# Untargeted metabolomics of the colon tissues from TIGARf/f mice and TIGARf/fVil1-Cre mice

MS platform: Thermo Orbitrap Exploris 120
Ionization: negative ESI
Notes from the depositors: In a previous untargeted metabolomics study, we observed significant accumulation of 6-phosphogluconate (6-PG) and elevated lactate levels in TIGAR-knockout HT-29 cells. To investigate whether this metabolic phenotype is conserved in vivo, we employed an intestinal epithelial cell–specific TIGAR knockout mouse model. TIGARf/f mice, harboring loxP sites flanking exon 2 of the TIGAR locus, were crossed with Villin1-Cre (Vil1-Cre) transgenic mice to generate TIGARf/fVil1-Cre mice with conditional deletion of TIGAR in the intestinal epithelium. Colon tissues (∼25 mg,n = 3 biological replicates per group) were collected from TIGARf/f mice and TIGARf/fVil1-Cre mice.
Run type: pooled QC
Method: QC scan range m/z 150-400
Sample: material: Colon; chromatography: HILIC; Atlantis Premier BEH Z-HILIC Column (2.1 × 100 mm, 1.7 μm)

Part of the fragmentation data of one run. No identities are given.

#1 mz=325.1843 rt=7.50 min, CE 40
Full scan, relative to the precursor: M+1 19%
++++ [over 50%]: m/z 203.0871 / 202.0788
+++ [15 to 50%]: m/z 201.0713 / 325.1840
++ [4 to 15%]: m/z 183.0125 / 202.9779

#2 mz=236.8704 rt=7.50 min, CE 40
++++ [over 50%]: m/z 203.0872 / 202.0788
+++ [15 to 50%]: m/z 201.0714
++ [4 to 15%]: m/z 116.9291 / 59.0140 / 236.8717 / 194.9820

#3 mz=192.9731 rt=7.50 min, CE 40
++++ [over 50%]: m/z 59.0140 / 65.6725 / 113.3482 / 50.0695

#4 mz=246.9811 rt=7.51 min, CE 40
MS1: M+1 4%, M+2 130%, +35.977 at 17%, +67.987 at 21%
++++ [over 50%]: m/z 203.0868 / 202.0788 / 201.0715
+++ [15 to 50%]: m/z 59.0139
++ [4 to 15%]: m/z 141.0177

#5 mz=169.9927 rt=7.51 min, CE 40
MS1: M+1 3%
++++ [over 50%]: m/z 166.1895 / 67.2527 / 57.0204 / 89.4244

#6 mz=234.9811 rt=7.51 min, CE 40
++++ [over 50%]: m/z 203.0872 / 202.0788 / 201.0715
++ [4 to 15%]: m/z 59.0141 / 168.9892

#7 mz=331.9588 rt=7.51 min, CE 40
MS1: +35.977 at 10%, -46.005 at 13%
++++ [over 50%]: m/z 202.0788 / 203.0874 / 201.0721
+++ [15 to 50%]: m/z 61.9884

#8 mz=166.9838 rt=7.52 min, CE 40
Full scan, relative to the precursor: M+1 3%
++++ [over 50%]: m/z 166.9847 / 148.9735
+++ [15 to 50%]: m/z 137.7398 / 154.1493

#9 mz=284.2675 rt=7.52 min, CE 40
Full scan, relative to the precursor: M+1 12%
++++ [over 50%]: m/z 202.0788 / 203.0871
+++ [15 to 50%]: m/z 201.0713
++ [4 to 15%]: m/z 284.2683

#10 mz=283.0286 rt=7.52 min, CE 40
++++ [over 50%]: m/z 203.0874 / 202.0788
+++ [15 to 50%]: m/z 201.0716
++ [4 to 15%]: m/z 59.0140 / 201.0261

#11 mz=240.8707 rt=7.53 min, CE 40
++++ [over 50%]: m/z 203.0868 / 202.0788 / 201.0712
+++ [15 to 50%]: m/z 240.8708
++ [4 to 15%]: m/z 162.8936

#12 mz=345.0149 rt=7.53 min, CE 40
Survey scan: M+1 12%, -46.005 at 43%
++++ [over 50%]: m/z 203.0872 / 202.0788
+++ [15 to 50%]: m/z 201.0717 / 59.0139 / 141.0171

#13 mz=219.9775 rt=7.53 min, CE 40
++++ [over 50%]: m/z 203.0871 / 202.0788 / 201.0717
+++ [15 to 50%]: m/z 61.9885

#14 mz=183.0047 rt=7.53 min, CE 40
++++ [over 50%]: m/z 183.0042 / 107.9650 / 104.9157

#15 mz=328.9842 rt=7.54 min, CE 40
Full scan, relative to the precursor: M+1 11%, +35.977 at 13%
++++ [over 50%]: m/z 203.0872 / 202.0788 / 201.0714
+++ [15 to 50%]: m/z 59.0139
++ [4 to 15%]: m/z 141.0170 / 246.9815

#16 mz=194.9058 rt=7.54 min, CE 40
++++ [over 50%]: m/z 177.8953
+++ [15 to 50%]: m/z 154.0145 / 118.9259 / 58.0534 / 118.1000

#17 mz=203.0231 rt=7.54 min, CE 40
++++ [over 50%]: m/z 201.0713
+++ [15 to 50%]: m/z 59.0138
++ [4 to 15%]: m/z 203.0255 / 119.9231

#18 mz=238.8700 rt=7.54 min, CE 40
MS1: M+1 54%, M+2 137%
++++ [over 50%]: m/z 202.0788 / 203.0871
+++ [15 to 50%]: m/z 201.0714 / 238.8692
++ [4 to 15%]: m/z 223.0286

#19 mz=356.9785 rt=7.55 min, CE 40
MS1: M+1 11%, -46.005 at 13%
++++ [over 50%]: m/z 203.0870 / 202.0788
+++ [15 to 50%]: m/z 201.0717
++ [4 to 15%]: m/z 59.0138 / 192.9739 / 274.9765

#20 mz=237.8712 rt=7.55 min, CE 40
++++ [over 50%]: m/z 203.0873 / 202.0788
+++ [15 to 50%]: m/z 201.0712
++ [4 to 15%]: m/z 237.8719

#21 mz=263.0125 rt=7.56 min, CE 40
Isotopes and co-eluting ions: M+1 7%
++++ [over 50%]: m/z 203.0872 / 202.0788
+++ [15 to 50%]: m/z 201.0714 / 59.0139
++ [4 to 15%]: m/z 141.0173

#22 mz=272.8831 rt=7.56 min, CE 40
++++ [over 50%]: m/z 203.0871 / 202.0788 / 201.0715
++ [4 to 15%]: m/z 116.9286

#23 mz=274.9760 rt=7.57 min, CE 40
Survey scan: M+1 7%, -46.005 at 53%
++++ [over 50%]: m/z 203.0873 / 202.0788
+++ [15 to 50%]: m/z 201.0716
++ [4 to 15%]: m/z 59.0141

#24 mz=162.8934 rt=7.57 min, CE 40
++++ [over 50%]: m/z 162.8938
+++ [15 to 50%]: m/z 61.9884 / 135.0422

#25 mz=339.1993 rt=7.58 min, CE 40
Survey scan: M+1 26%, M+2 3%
++++ [over 50%]: m/z 203.0868 / 202.0788
+++ [15 to 50%]: m/z 201.0710 / 339.2014
++ [4 to 15%]: m/z 183.0125 / 75.0092

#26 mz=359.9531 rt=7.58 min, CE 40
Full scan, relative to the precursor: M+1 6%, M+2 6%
++++ [over 50%]: m/z 203.0869 / 202.0788
+++ [15 to 50%]: m/z 201.0713 / 61.9883
++ [4 to 15%]: m/z 143.9914

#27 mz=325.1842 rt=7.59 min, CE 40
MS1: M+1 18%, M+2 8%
++++ [over 50%]: m/z 202.0788 / 203.0874
+++ [15 to 50%]: m/z 201.0719 / 325.1840
++ [4 to 15%]: m/z 183.0137 / 112.0926

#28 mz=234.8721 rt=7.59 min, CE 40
++++ [over 50%]: m/z 203.0873 / 202.0788
+++ [15 to 50%]: m/z 201.0715 / 59.0140
++ [4 to 15%]: m/z 234.8730 / 168.9902

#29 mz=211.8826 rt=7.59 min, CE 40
++++ [over 50%]: m/z 202.0788 / 203.0873 / 201.0713
+++ [15 to 50%]: m/z 126.9051
++ [4 to 15%]: m/z 63.9626 / 64.9704

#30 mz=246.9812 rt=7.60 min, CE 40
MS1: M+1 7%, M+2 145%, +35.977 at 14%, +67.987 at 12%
++++ [over 50%]: m/z 202.0788 / 203.0870 / 201.0714
+++ [15 to 50%]: m/z 59.0138
++ [4 to 15%]: m/z 141.0173 / 151.9568
